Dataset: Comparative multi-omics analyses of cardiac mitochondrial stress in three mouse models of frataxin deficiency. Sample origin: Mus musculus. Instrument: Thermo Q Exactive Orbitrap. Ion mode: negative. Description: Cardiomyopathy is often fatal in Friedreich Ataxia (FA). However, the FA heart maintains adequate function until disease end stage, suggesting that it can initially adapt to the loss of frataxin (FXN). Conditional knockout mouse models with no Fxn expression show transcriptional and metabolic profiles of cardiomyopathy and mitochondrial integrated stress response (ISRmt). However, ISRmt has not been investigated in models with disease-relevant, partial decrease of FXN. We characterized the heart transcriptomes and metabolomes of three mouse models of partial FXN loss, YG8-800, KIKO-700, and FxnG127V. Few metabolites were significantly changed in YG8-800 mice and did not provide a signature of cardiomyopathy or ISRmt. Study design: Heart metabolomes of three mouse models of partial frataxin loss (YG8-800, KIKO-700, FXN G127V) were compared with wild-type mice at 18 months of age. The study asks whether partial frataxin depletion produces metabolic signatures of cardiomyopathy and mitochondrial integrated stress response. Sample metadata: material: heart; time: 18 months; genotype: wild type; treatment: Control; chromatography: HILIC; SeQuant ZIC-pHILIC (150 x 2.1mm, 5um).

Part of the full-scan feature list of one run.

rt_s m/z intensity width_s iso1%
222 98.949 1.4e6 7 -
222 100.946 5.7e5 7 -
247 155.002 3.2e5 24 -
248 109.004 6.8e6 43 -
249 146.966 4.9e5 125 -
249 131.071 3.1e5 22 8
268 114.936 6.4e5 9 2
274 155.002 3.0e5 18 -
279 111.020 9.2e5 14 6
285 149.994 9.8e6 45 -
291 233.103 3.6e5 16 12
297 109.004 6.3e6 93 -
298 89.024 6.5e5 83 -
303 155.002 3.0e5 35 -
314 329.085 1.8e6 17 10
314 533.186 3.2e5 13 26
315 326.110 9.8e6 15 13
315 302.066 4.7e6 15 11
315 134.047 4.6e6 23 5
315 266.089 2.2e6 15 10
315 312.095 3.4e5 15 12
316 89.024 7.1e5 13 -
316 155.002 3.0e5 5 -
318 135.971 4.3e5 218 -
319 117.056 1.0e6 13 5
327 155.002 3.0e5 13 -
340 155.002 3.1e5 11 -
343 112.052 3.0e6 13 5
364 243.062 3.9e6 13 10
364 279.039 1.9e6 14 10
364 306.058 1.5e6 13 10
364 303.083 7.7e5 13 12
364 155.002 3.3e5 14 -
364 325.065 3.2e5 13 12
374 287.161 1.2e6 14 13
376 109.004 5.6e6 40 -
376 155.002 3.2e5 9 -
385 135.031 3.6e6 12 5
385 96.970 3.1e5 13 -
386 217.034 4.4e5 12 10
405 155.002 4.4e5 32 -
405 146.966 3.8e5 26 -
407 103.040 8.2e5 10 3
409 164.072 5.3e6 12 10
420 87.009 1.0e6 18 4
420 155.002 5.5e5 13 -
421 130.087 1.2e7 11 0
421 109.004 5.0e6 78 -
421 158.118 6.1e5 12 9
421 169.098 4.5e5 12 9
421 202.108 3.4e5 12 10
421 262.129 3.1e5 10 15
423 131.091 7.9e5 11 3
425 180.033 1.3e6 10 6
435 349.076 7.2e5 14 13
436 267.073 6.8e6 13 11
438 437.214 5.5e5 7 21
438 155.002 5.4e5 9 -
439 218.103 8.9e6 10 10
439 309.113 7.3e5 10 11
439 281.099 5.9e5 10 9
440 88.004 7.5e5 174 -
443 130.087 5.2e6 10 6
447 233.030 4.0e5 211 -
450 145.051 5.4e5 11 8
453 166.018 1.5e6 7 5
464 203.083 8.9e5 12 12
464 155.002 7.0e5 17 -
464 181.051 6.2e5 12 10
464 242.078 4.5e5 10 10
465 226.996 1.8e6 66 -
465 223.082 1.7e6 12 9
465 129.019 8.1e5 83 -
465 196.028 7.3e5 10 5
465 228.993 5.4e5 66 -
465 222.098 5.2e5 16 7
465 173.009 4.9e5 67 -
465 258.075 4.0e5 12 9
465 208.986 3.9e5 67 7
465 199.038 3.7e5 12 7
466 103.040 1.6e6 12 5
466 285.094 3.8e5 12 10
468 148.044 2.4e6 10 6
468 89.024 1.4e6 126 -
468 230.047 3.0e5 12 9
469 151.015 2.2e6 54 -
470 178.018 5.6e6 10 6
473 89.024 4.4e6 4 -
475 155.002 7.5e5 18 -
477 243.062 4.0e5 10 8
477 160.061 3.9e5 10 8
478 90.028 7.0e5 5 -
478 75.009 6.3e5 29 -
478 116.929 3.0e5 17 -
486 89.024 1.4e8 5 3
486 187.042 2.6e7 11 7
486 186.045 6.6e6 11 2
486 221.012 8.0e5 10 6
486 201.038 7.5e5 10 7
486 75.009 6.8e5 4 -
486 179.056 5.6e5 9 6
487 171.027 1.1e6 14 6
487 116.072 5.3e5 8 -
487 288.986 3.2e5 15 -
488 89.024 1.5e8 10 4
489 75.009 6.6e5 6 -
492 103.040 6.5e5 17 5
493 89.028 4.0e5 23 -
495 165.077 1.0e6 10 6
495 182.049 4.7e5 9 7
497 89.024 6.9e7 14 2
497 109.004 3.7e6 10 -
497 116.928 3.3e5 24 -
497 194.906 3.1e5 18 -
498 116.072 5.2e6 11 6
498 88.004 8.2e5 54 -
500 155.002 7.1e5 19 -
503 114.056 1.5e6 10 5
505 254.015 1.4e6 32 -
505 155.002 7.4e5 10 -
505 116.035 4.3e5 179 4
507 151.061 7.5e5 8 -
507 151.026 6.0e5 5 -
510 152.002 4.8e5 14 -
510 236.005 4.3e5 31 8
511 146.966 2.0e6 13 -
511 143.991 3.2e5 18 -
515 201.025 1.6e6 179 11
515 287.161 8.9e5 12 14
515 283.028 3.0e5 82 16
516 128.035 3.5e6 12 5
519 214.022 6.2e5 12 6
522 151.026 9.5e6 12 6
522 109.004 3.8e6 30 -
523 151.015 2.1e6 112 -
523 88.004 8.8e5 83 -
527 146.046 8.7e5 15 5
528 144.030 5.5e5 7 5
528 126.020 3.7e5 9 6
530 220.119 8.2e6 10 10
530 146.082 2.8e6 11 7
530 155.002 1.0e6 25 -
530 137.024 8.2e5 10 7
531 218.140 5.3e5 11 12
533 270.102 6.0e5 220 -
535 222.135 2.5e6 6 8
535 199.072 7.7e5 11 9
536 141.017 5.5e6 330 -
537 180.067 2.2e6 13 10
541 254.015 3.3e5 38 8
542 146.966 4.1e5 13 -
547 189.040 1.4e6 19 7
549 109.004 3.5e6 14 -
550 124.991 6.0e6 12 2
550 168.078 1.2e6 10 7
554 75.009 7.6e5 101 -
558 109.004 3.4e6 13 -
558 173.093 4.7e5 11 9
560 157.037 3.1e6 13 5
560 239.040 3.1e5 13 7
566 181.072 1.8e6 13 6
566 217.048 1.1e6 13 7
566 244.067 3.2e5 12 9
571 109.004 4.1e6 35 -
573 181.029 1.3e6 13 5
574 194.906 6.8e5 21 -
574 116.929 4.4e5 22 -
574 235.954 2.9e5 45 -
575 191.020 2.4e6 16 7
575 129.019 1.7e6 46 -
575 172.958 8.1e5 46 -
579 208.935 5.7e5 33 -
582 252.066 1.6e6 9 7
582 88.040 1.4e6 5 -
583 215.033 1.1e6 12 6
583 242.052 2.9e5 11 9
584 89.024 4.9e6 7 -
584 784.150 9.9e5 11 31
585 88.040 5.1e6 4 -
585 155.002 1.0e6 57 -
585 179.056 5.1e5 33 -
588 239.115 1.8e6 10 11
588 139.984 1.6e6 11 -
589 283.113 2.0e6 22 8
589 211.039 3.3e5 10 -
589 348.087 3.0e5 9 11
590 130.051 1.5e6 8 6
591 316.116 2.2e6 11 11
591 135.030 6.3e5 13 -
591 242.080 4.5e5 11 7
593 88.040 4.1e7 12 3
593 105.019 3.1e6 8 3
593 387.165 9.0e5 10 14
593 75.009 7.2e5 20 -
594 131.065 3.0e6 12 2
594 131.059 7.1e5 10 5
594 130.057 4.2e5 7 -
594 310.125 4.2e5 16 -
595 206.030 3.0e5 16 -
596 130.062 7.1e7 12 0
